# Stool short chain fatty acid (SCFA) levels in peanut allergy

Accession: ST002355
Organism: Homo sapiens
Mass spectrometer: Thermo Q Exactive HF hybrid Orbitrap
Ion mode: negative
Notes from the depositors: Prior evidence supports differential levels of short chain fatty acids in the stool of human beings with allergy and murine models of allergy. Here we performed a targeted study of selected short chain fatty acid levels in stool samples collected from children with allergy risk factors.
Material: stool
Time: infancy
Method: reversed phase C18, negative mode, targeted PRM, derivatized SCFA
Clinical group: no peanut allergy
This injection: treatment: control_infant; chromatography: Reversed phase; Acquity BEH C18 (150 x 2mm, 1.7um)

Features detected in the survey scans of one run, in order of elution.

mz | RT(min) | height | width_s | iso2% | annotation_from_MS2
215.010 | 5.65 | 3.7e4 | 1 | - |
238.083 | 5.65 | 3.3e4 | 4 | - |
238.932 | 5.66 | 6.1e4 | 94 | - |
197.028 | 5.68 | 3.8e4 | 1 | - |
254.917 | 5.68 | 2.8e4 | 159 | - |
238.932 | 5.69 | 5.9e4 | 1 | - |
197.124 | 5.69 | 1.7e5 | 2 | - |
194.008 | 5.69 | 5.6e4 | 1 | - |
166.926 | 5.69 | 3.2e4 | 2 | - |
182.921 | 5.71 | 5.4e4 | 1 | - |
194.009 | 5.71 | 1.2e5 | 1 | - |
170.944 | 5.71 | 8.2e4 | 166 | - |
331.970 | 5.71 | 8.0e4 | 7 | - |
194.104 | 5.71 | 7.4e4 | 2 | - |
281.109 | 5.71 | 7.0e4 | 7 | - |
297.001 | 5.71 | 4.6e4 | 6 | - |
311.069 | 5.72 | 3.7e5 | 7 | - |
199.080 | 5.72 | 3.5e5 | 6 | - |
341.999 | 5.72 | 2.2e5 | 6 | - |
164.956 | 5.72 | 9.2e4 | 9 | - |
261.075 | 5.72 | 7.5e4 | 7 | - |
321.941 | 5.72 | 6.5e4 | 7 | - |
154.995 | 5.72 | 5.0e4 | 88 | - |
244.085 | 5.72 | 4.8e4 | 6 | - |
431.127 | 5.72 | 3.2e4 | 5 | - |
431.137 | 5.72 | 9.4e4 | 5 | 35 |
285.092 | 5.72 | 7.6e4 | 5 | - |
333.967 | 5.73 | 3.1e4 | 7 | - |
234.050 | 5.73 | 3.1e4 | 5 | - |
197.075 | 5.73 | 4.8e7 | 6 | - |
233.053 | 5.73 | 2.8e6 | 6 | 33 |
260.072 | 5.73 | 8.3e5 | 8 | - |
198.073 | 5.73 | 5.1e5 | 6 | - |
243.082 | 5.73 | 4.7e5 | 6 | - |
409.987 | 5.73 | 2.7e5 | 6 | - |
178.025 | 5.73 | 8.5e4 | 6 | - |
299.002 | 5.73 | 4.1e4 | 5 | - |
477.974 | 5.73 | 4.1e4 | 6 | - |
200.083 | 5.73 | 4.0e4 | 6 | - |
343.007 | 5.73 | 2.9e4 | 6 | - |
153.052 | 5.74 | 8.3e4 | 4 | - |
294.975 | 5.74 | 3.3e4 | 6 | - |
395.160 | 5.74 | 1.7e5 | 5 | - |
152.046 | 5.74 | 8.9e4 | 6 | - |
287.108 | 5.74 | 6.4e4 | 6 | - |
154.069 | 5.74 | 6.2e4 | 6 | - |
295.044 | 5.74 | 4.4e4 | 5 | - |
448.072 | 5.74 | 3.4e4 | 5 | - |
196.069 | 5.75 | 4.7e5 | 6 | - |
240.063 | 5.75 | 1.7e5 | 6 | - |
392.141 | 5.75 | 1.4e5 | 4 | - |
312.073 | 5.75 | 4.5e4 | 8 | - |
295.053 | 5.75 | 4.1e4 | 5 | - |
293.967 | 5.75 | 4.0e4 | 9 | - |
323.938 | 5.75 | 3.9e4 | 8 | - |
258.056 | 5.75 | 3.3e4 | 6 | - |
194.057 | 5.75 | 2.2e7 | 6 | 1 |
265.064 | 5.75 | 1.8e5 | 6 | - |
406.968 | 5.75 | 1.2e5 | 5 | - |
338.980 | 5.75 | 8.7e4 | 6 | - |
262.045 | 5.75 | 7.2e4 | 6 | - |
389.122 | 5.76 | 3.7e4 | 5 | - |
430.115 | 5.76 | 3.1e4 | 4 | - |
230.034 | 5.76 | 1.1e6 | 6 | 36 |
195.054 | 5.76 | 2.2e5 | 6 | - |
192.929 | 5.76 | 8.4e4 | 5 | - |
428.118 | 5.76 | 6.6e4 | 6 | - |
284.089 | 5.76 | 6.2e4 | 4 | - |
360.132 | 5.76 | 4.4e4 | 3 | - |
232.046 | 5.76 | 3.5e4 | 6 | - |
282.074 | 5.76 | 2.9e4 | 5 | - |
257.053 | 5.77 | 3.3e5 | 7 | - |
151.050 | 5.77 | 5.7e4 | 5 | - |
328.951 | 5.77 | 4.2e4 | 6 | - |
330.095 | 5.77 | 6.2e4 | 3 | - |
305.065 | 5.77 | 3.4e4 | 3 | - |
194.008 | 5.78 | 1.4e5 | 3 | - |
197.028 | 5.78 | 4.1e4 | 1 | - |
278.090 | 5.78 | 3.1e4 | 6 | - |
308.050 | 5.78 | 1.5e5 | 7 | - |
164.927 | 5.78 | 1.4e5 | 112 | - |
157.011 | 5.79 | 9.9e4 | 7 | - |
215.010 | 5.81 | 3.0e4 | 2 | - |
179.936 | 5.83 | 4.9e4 | 140 | - |
192.929 | 5.84 | 1.0e5 | 4 | - |
164.956 | 5.84 | 7.6e4 | 5 | - |
192.929 | 5.87 | 9.6e4 | 2 | - |
215.010 | 5.87 | 3.1e4 | 2 | - |
191.946 | 5.88 | 8.9e4 | 76 | - |
164.956 | 5.89 | 7.1e4 | 1 | - |
192.928 | 5.94 | 9.4e4 | 4 | - |
291.074 | 5.95 | 3.9e4 | 3 | - |
217.865 | 5.95 | 3.3e4 | 63 | - |
354.070 | 5.95 | 3.2e4 | 3 | - |
337.080 | 5.96 | 3.0e4 | 3 | - |
164.956 | 6.00 | 7.2e4 | 23 | - |
162.838 | 6.04 | 3.1e4 | 61 | - |
233.954 | 6.06 | 2.6e5 | 3 | 10 |
182.921 | 6.06 | 1.0e5 | 62 | - |
181.976 | 6.08 | 4.5e4 | 38 | - |
215.010 | 6.11 | 3.8e4 | 2 | - |
353.147 | 6.13 | 1.7e5 | 3 | - |
194.924 | 6.14 | 3.9e4 | 35 | - |
154.014 | 6.15 | 3.1e4 | 3 | - |
226.997 | 6.15 | 4.8e4 | 15 | - |
184.918 | 6.15 | 3.4e4 | 66 | - |
180.923 | 6.16 | 2.2e5 | 72 | - |
215.868 | 6.20 | 5.0e4 | 63 | - |
160.841 | 6.20 | 2.9e4 | 62 | - |
419.013 | 6.21 | 4.3e4 | 3 | 67 |
321.114 | 6.22 | 6.4e4 | 3 | - |
257.068 | 6.24 | 3.4e5 | 3 | - |
192.928 | 6.24 | 9.0e4 | 9 | - |
164.956 | 6.29 | 6.4e4 | 3 | - |
323.100 | 6.31 | 3.5e4 | 2 | - |
166.926 | 6.31 | 5.7e4 | 64 | - |
157.011 | 6.37 | 9.0e4 | 68 | - |
226.997 | 6.37 | 4.2e4 | 2 | - |
164.956 | 6.39 | 6.6e4 | 21 | - |
192.928 | 6.41 | 9.7e4 | 3 | - |
226.997 | 6.41 | 4.7e4 | 15 | - |
303.110 | 6.46 | 3.0e4 | 3 | - |
264.063 | 6.48 | 1.1e5 | 3 | - |
197.963 | 6.52 | 7.0e4 | 65 | - |
192.928 | 6.54 | 8.5e4 | 10 | - |
197.076 | 6.56 | 5.2e4 | 21 | - |
195.066 | 6.59 | 3.7e4 | 3 | - |
192.928 | 6.59 | 8.4e4 | 5 | - |
238.083 | 6.60 | 3.5e4 | 3 | - |
337.116 | 6.61 | 4.3e4 | 3 | - |
187.097 | 6.67 | 9.7e4 | 20 | - |
164.928 | 6.67 | 1.1e5 | 64 | - |
194.924 | 6.69 | 3.6e4 | 20 | - |
192.928 | 6.73 | 8.7e4 | 10 | - |
449.228 | 6.77 | 3.3e4 | 3 | - |
252.063 | 6.83 | 4.6e4 | 4 | - |
325.118 | 6.84 | 3.4e4 | 2 | - |
226.997 | 6.84 | 4.3e4 | 20 | - |
206.057 | 6.85 | 9.8e4 | 3 | - |
213.048 | 6.88 | 3.7e5 | 2 | - |
164.956 | 6.89 | 6.5e4 | 83 | - |
244.986 | 6.89 | 4.7e4 | 34 | - |
339.966 | 6.89 | 4.5e4 | 5 | - |
250.078 | 6.89 | 4.4e4 | 5 | - |
293.031 | 6.89 | 4.1e4 | 5 | - |
440.114 | 6.89 | 1.1e5 | 3 | - |
297.137 | 6.90 | 9.8e4 | 5 | - |
313.029 | 6.90 | 5.6e4 | 5 | - |
170.098 | 6.90 | 4.7e4 | 4 | - |
427.216 | 6.90 | 4.7e5 | 4 | - |
426.015 | 6.90 | 3.3e5 | 5 | - |
281.092 | 6.90 | 2.8e5 | 5 | - |
358.027 | 6.90 | 2.5e5 | 4 | - |
315.030 | 6.90 | 4.7e4 | 4 | - |
494.002 | 6.90 | 4.3e4 | 4 | - |
349.995 | 6.90 | 3.9e4 | 3 | - |
309.995 | 6.90 | 3.9e4 | 6 | - |
480.128 | 6.90 | 3.1e4 | 4 | - |
213.104 | 6.91 | 7.1e7 | 4 | 1 |
249.081 | 6.91 | 4.6e6 | 5 | 30 |
276.100 | 6.91 | 1.1e6 | 6 | - |
259.110 | 6.91 | 7.7e5 | 4 | - |
214.101 | 6.91 | 7.4e5 | 4 | - |
463.193 | 6.91 | 1.9e5 | 4 | 35 |
347.998 | 6.91 | 9.3e4 | 5 | - |
301.121 | 6.91 | 7.4e4 | 4 | - |
250.072 | 6.91 | 4.6e4 | 5 | - |
311.082 | 6.91 | 3.8e4 | 4 | - |
295.029 | 6.91 | 3.2e4 | 6 | - |
172.941 | 6.91 | 3.1e4 | 124 | - |
212.098 | 6.91 | 2.1e6 | 4 | - |
327.098 | 6.91 | 5.0e5 | 5 | - |
248.075 | 6.91 | 1.3e5 | 4 | - |
303.136 | 6.91 | 9.9e4 | 4 | - |
359.035 | 6.91 | 4.7e4 | 4 | - |
447.155 | 6.91 | 4.2e4 | 4 | - |
311.003 | 6.91 | 4.0e4 | 4 | - |
258.104 | 6.91 | 3.7e4 | 3 | - |
153.052 | 6.91 | 3.7e4 | 4 | - |
234.912 | 6.91 | 3.6e4 | 135 | - |
275.094 | 6.91 | 3.5e4 | 4 | - |
289.121 | 6.91 | 3.3e4 | 4 | - |
174.915 | 6.91 | 3.0e4 | 3 | - |
337.970 | 6.92 | 5.5e4 | 6 | - |
311.072 | 6.92 | 4.5e4 | 4 | - |
311.993 | 6.92 | 3.1e4 | 6 | - |
422.185 | 6.93 | 9.2e4 | 3 | - |
182.921 | 6.93 | 5.0e4 | 2 | - |
213.050 | 6.93 | 2.2e5 | 1 | - |
232.915 | 6.93 | 7.7e4 | 238 | - |
266.924 | 6.93 | 2.9e4 | 67 | - |
458.162 | 6.94 | 6.0e4 | 3 | - |
181.976 | 6.94 | 4.8e4 | 36 | - |
247.050 | 6.94 | 3.0e4 | 4 | - |
208.073 | 6.95 | 1.3e7 | 4 | 1 |
254.078 | 6.95 | 1.1e5 | 4 | - |
276.061 | 6.95 | 5.1e4 | 4 | - |
292.106 | 6.95 | 3.0e4 | 4 | - |
244.050 | 6.95 | 7.7e5 | 4 | 34 |
322.066 | 6.95 | 1.1e5 | 4 | - |
157.011 | 6.95 | 1.0e5 | 71 | - |
416.133 | 6.95 | 8.0e4 | 3 | - |
209.070 | 6.96 | 1.5e5 | 4 | - |
420.984 | 6.96 | 7.1e4 | 4 | - |
342.967 | 6.96 | 2.9e4 | 4 | - |
352.996 | 6.96 | 4.1e4 | 5 | - |
271.069 | 6.97 | 3.1e5 | 4 | - |
191.946 | 6.97 | 7.3e4 | 2 | - |
198.936 | 7.00 | 1.4e5 | 71 | - |
226.997 | 7.01 | 4.2e4 | 4 | - |
192.928 | 7.05 | 8.5e4 | 15 | - |
319.080 | 7.05 | 3.2e4 | 3 | - |
194.924 | 7.06 | 3.6e4 | 10 | - |
164.947 | 7.07 | 7.5e4 | 124 | - |
316.094 | 7.09 | 1.7e5 | 3 | - |
362.100 | 7.09 | 1.2e5 | 3 | - |
226.997 | 7.18 | 4.7e4 | 11 | - |
226.997 | 7.25 | 3.9e4 | 1 | - |
226.997 | 7.27 | 4.1e4 | 2 | - |
181.976 | 7.29 | 3.6e4 | 1 | - |
194.924 | 7.30 | 3.5e4 | 16 | - |
266.079 | 7.31 | 6.4e4 | 4 | - |
181.976 | 7.34 | 4.1e4 | 4 | - |
260.045 | 7.34 | 3.0e4 | 3 | - |
226.997 | 7.35 | 4.1e4 | 9 | - |
272.035 | 7.36 | 2.2e5 | 3 | 6 |
181.976 | 7.37 | 4.2e4 | 2 | - |
194.924 | 7.38 | 3.2e4 | 2 | - |
182.921 | 7.40 | 8.3e4 | 64 | - |
296.145 | 7.40 | 5.4e4 | 4 | - |
192.928 | 7.41 | 8.6e4 | 20 | - |
164.928 | 7.44 | 1.2e5 | 43 | - |
170.944 | 7.44 | 6.5e4 | 68 | - |
192.928 | 7.45 | 8.9e4 | 18 | - |
226.997 | 7.47 | 4.3e4 | 4 | - |
321.192 | 7.47 | 3.9e4 | 18 | - |
184.918 | 7.47 | 3.1e4 | 65 | - |
210.052 | 7.47 | 3.1e4 | 3 | - |
208.934 | 7.48 | 3.4e4 | 73 | - |
226.997 | 7.51 | 3.7e4 | 2 | - |
181.976 | 7.56 | 4.2e4 | 14 | - |
226.997 | 7.56 | 4.2e4 | 3 | - |
226.997 | 7.58 | 3.7e4 | 2 | - |
168.923 | 7.62 | 3.0e4 | 65 | - |
226.997 | 7.63 | 3.9e4 | 2 | - |
160.841 | 7.64 | 2.8e4 | 62 | - |
178.948 | 7.64 | 6.0e4 | 39 | - |
220.073 | 7.64 | 4.4e4 | 3 | - |
217.865 | 7.66 | 3.3e4 | 63 | - |
226.997 | 7.66 | 4.2e4 | 4 | - |
166.926 | 7.69 | 6.0e4 | 65 | - |
226.997 | 7.73 | 3.7e4 | 2 | - |
265.926 | 7.74 | 1.5e5 | 3 | 12 |
220.073 | 7.75 | 1.0e5 | 4 | - |
205.936 | 7.76 | 5.5e4 | 48 | - |
215.868 | 7.76 | 4.8e4 | 64 | - |
192.928 | 7.79 | 9.2e4 | 17 | - |
226.997 | 7.80 | 3.9e4 | 3 | - |
181.976 | 7.80 | 3.8e4 | 4 | - |
226.997 | 7.82 | 3.9e4 | 4 | - |
284.072 | 7.82 | 3.1e4 | 3 | - |
194.924 | 7.86 | 3.8e4 | 38 | - |
201.113 | 7.87 | 5.1e4 | 6 | - |
252.099 | 7.88 | 7.1e4 | 6 | - |
226.997 | 7.90 | 4.0e4 | 1 | - |
181.976 | 7.94 | 3.9e4 | 1 | - |
226.997 | 7.97 | 3.7e4 | 9 | - |
181.976 | 7.97 | 3.9e4 | 2 | - |
164.928 | 7.98 | 1.1e5 | 20 | - |
300.099 | 8.02 | 4.0e4 | 3 | - |
229.132 | 8.02 | 3.0e4 | 4 | - |
181.976 | 8.03 | 4.1e4 | 8 | - |
228.126 | 8.03 | 8.8e4 | 3 | - |
349.973 | 8.03 | 5.3e4 | 13 | - |
351.970 | 8.04 | 3.5e4 | 7 | - |
182.101 | 8.04 | 3.4e4 | 4 | - |
438.018 | 8.05 | 4.4e5 | 4 | - |
315.140 | 8.05 | 1.3e5 | 4 | - |
323.075 | 8.05 | 7.7e4 | 3 | - |
305.034 | 8.05 | 4.7e4 | 5 | - |
427.989 | 8.05 | 3.0e4 | 5 | - |
436.023 | 8.05 | 2.8e4 | 5 | - |
225.107 | 8.06 | 1.2e8 | 4 | - |
261.084 | 8.06 | 7.3e6 | 4 | 32 |
288.103 | 8.06 | 1.6e6 | 5 | - |
451.223 | 8.06 | 1.4e6 | 3 | 3 |
226.105 | 8.06 | 1.1e6 | 4 | 7 |
293.095 | 8.06 | 4.8e5 | 4 | - |
487.199 | 8.06 | 4.4e5 | 4 | 30 |
224.101 | 8.06 | 3.9e5 | 2 | - |
370.030 | 8.06 | 3.3e5 | 4 | - |
309.140 | 8.06 | 1.2e5 | 5 | - |
262.082 | 8.06 | 1.0e5 | 4 | - |
325.033 | 8.06 | 8.1e4 | 4 | - |
301.124 | 8.06 | 5.5e4 | 4 | - |
307.032 | 8.06 | 4.2e4 | 6 | - |
355.066 | 8.06 | 3.8e4 | 4 | - |
176.952 | 8.06 | 3.6e4 | 8 | - |
264.078 | 8.06 | 3.5e4 | 4 | - |
325.004 | 8.06 | 3.0e4 | 4 | - |
176.817 | 8.06 | 2.8e4 | 12 | - |
271.113 | 8.06 | 1.2e6 | 4 | - |
339.101 | 8.06 | 4.2e5 | 5 | - |
313.124 | 8.06 | 8.0e4 | 4 | - |
371.039 | 8.06 | 7.0e4 | 4 | - |
321.998 | 8.06 | 4.6e4 | 5 | - |
368.035 | 8.06 | 3.0e4 | 4 | - |
327.033 | 8.07 | 5.9e4 | 5 | - |
323.085 | 8.07 | 4.5e4 | 4 | - |
323.006 | 8.07 | 3.9e4 | 4 | - |
459.159 | 8.07 | 3.9e4 | 4 | - |
260.078 | 8.07 | 3.6e4 | 4 | - |
361.999 | 8.07 | 2.8e4 | 5 | - |
311.935 | 8.08 | 3.7e4 | 3 | - |
222.089 | 8.09 | 1.4e6 | 3 | - | C10H12N3O3-
444.128 | 8.09 | 6.1e4 | 3 | - |
225.049 | 8.09 | 2.8e5 | 2 | - |
258.065 | 8.09 | 1.0e5 | 3 | - |
178.948 | 8.10 | 7.0e4 | 22 | - |
182.921 | 8.10 | 4.5e4 | 6 | - |
166.926 | 8.12 | 3.9e4 | 4 | - |
215.868 | 8.12 | 3.4e4 | 2 | - |
170.944 | 8.12 | 6.5e4 | 2 | - |
192.929 | 8.12 | 9.0e4 | 4 | - |
164.928 | 8.12 | 8.5e4 | 3 | - |
420.842 | 8.13 | 2.8e4 | 5 | - |
229.132 | 8.13 | 2.7e5 | 3 | - |
182.921 | 8.13 | 4.6e4 | 2 | - |
225.046 | 8.15 | 2.7e5 | 2 | - |
254.061 | 8.15 | 1.5e5 | 4 | - |
181.976 | 8.15 | 5.5e4 | 6 | - |
360.002 | 8.16 | 9.1e4 | 5 | - |
327.033 | 8.16 | 6.8e4 | 4 | - |
361.083 | 8.16 | 3.5e4 | 5 | - |
224.213 | 8.16 | 2.8e4 | 4 | - |
313.124 | 8.16 | 7.8e4 | 5 | - |
182.101 | 8.16 | 4.2e4 | 4 | - |
323.996 | 8.16 | 3.5e4 | 6 | - |
366.036 | 8.16 | 2.8e4 | 5 | - |
293.095 | 8.17 | 4.8e5 | 4 | - |
339.101 | 8.17 | 4.7e5 | 6 | - |
370.030 | 8.17 | 3.3e5 | 5 | - |
152.978 | 8.17 | 1.6e5 | 108 | - |
157.011 | 8.17 | 1.0e5 | 66 | - |
191.946 | 8.17 | 8.7e4 | 151 | - |
323.075 | 8.17 | 6.5e4 | 4 | - |
361.999 | 8.17 | 3.5e4 | 4 | - |
277.121 | 8.17 | 3.0e4 | 3 | - |
261.084 | 8.17 | 6.3e6 | 5 | 31 |
271.113 | 8.17 | 1.4e6 | 4 | - |
451.223 | 8.17 | 1.4e6 | 3 | 3 |
315.140 | 8.17 | 1.1e5 | 5 | - |
178.948 | 8.17 | 7.0e4 | 7 | - |
459.159 | 8.17 | 5.4e4 | 4 | - |
301.124 | 8.17 | 3.6e4 | 4 | - |
462.879 | 8.17 | 3.1e4 | 3 | - |
225.107 | 8.18 | 1.0e8 | 4 | - |
288.103 | 8.18 | 1.6e6 | 5 | - |
226.105 | 8.18 | 1.1e6 | 4 | 6 |
487.199 | 8.18 | 3.5e5 | 4 | 34 |
309.140 | 8.18 | 1.3e5 | 5 | - |
262.082 | 8.18 | 8.1e4 | 4 | - |
325.033 | 8.18 | 7.0e4 | 4 | - |
371.039 | 8.18 | 6.4e4 | 3 | - |
152.046 | 8.18 | 5.6e4 | 3 | - |
449.207 | 8.18 | 4.2e4 | 3 | - |
436.023 | 8.18 | 3.8e4 | 4 | - |
325.004 | 8.18 | 3.5e4 | 4 | - |
234.912 | 8.18 | 3.4e4 | 84 | - |
368.035 | 8.18 | 3.1e4 | 5 | - |
438.018 | 8.19 | 3.8e5 | 5 | - |
323.006 | 8.19 | 5.4e4 | 4 | - |
205.936 | 8.19 | 5.3e4 | 26 | - |
323.085 | 8.19 | 3.9e4 | 5 | - |
208.934 | 8.19 | 3.2e4 | 73 | - |
224.101 | 8.19 | 3.1e5 | 4 | - |
268.094 | 8.19 | 1.0e5 | 4 | - |
232.935 | 8.19 | 3.1e4 | 48 | - |
222.089 | 8.20 | 1.2e7 | 4 | - | C10H12N3O3-
258.065 | 8.20 | 6.9e5 | 4 | 33 |
448.204 | 8.20 | 1.9e5 | 3 | - |
223.086 | 8.20 | 1.3e5 | 3 | - |
290.076 | 8.20 | 5.2e4 | 4 | - |
367.011 | 8.20 | 3.8e4 | 4 | - |
362.876 | 8.20 | 3.4e4 | 68 | - |
285.085 | 8.21 | 2.1e5 | 4 | - |
345.902 | 8.21 | 2.8e4 | 62 | - |
192.929 | 8.22 | 7.6e4 | 2 | - |
336.082 | 8.22 | 6.8e4 | 4 | - |
484.181 | 8.22 | 5.6e4 | 3 | - |
434.999 | 8.22 | 4.3e4 | 4 | - |
453.287 | 8.22 | 3.8e4 | 2 | - |
458.144 | 8.23 | 2.6e5 | 3 | - |
178.948 | 8.27 | 6.0e4 | 23 | - |
181.976 | 8.27 | 4.3e4 | 5 | - |
226.997 | 8.27 | 4.1e4 | 10 | - |
226.997 | 8.30 | 4.0e4 | 2 | - |
170.944 | 8.31 | 6.5e4 | 64 | - |
194.924 | 8.31 | 4.2e4 | 17 | - |
181.976 | 8.35 | 4.3e4 | 2 | - |
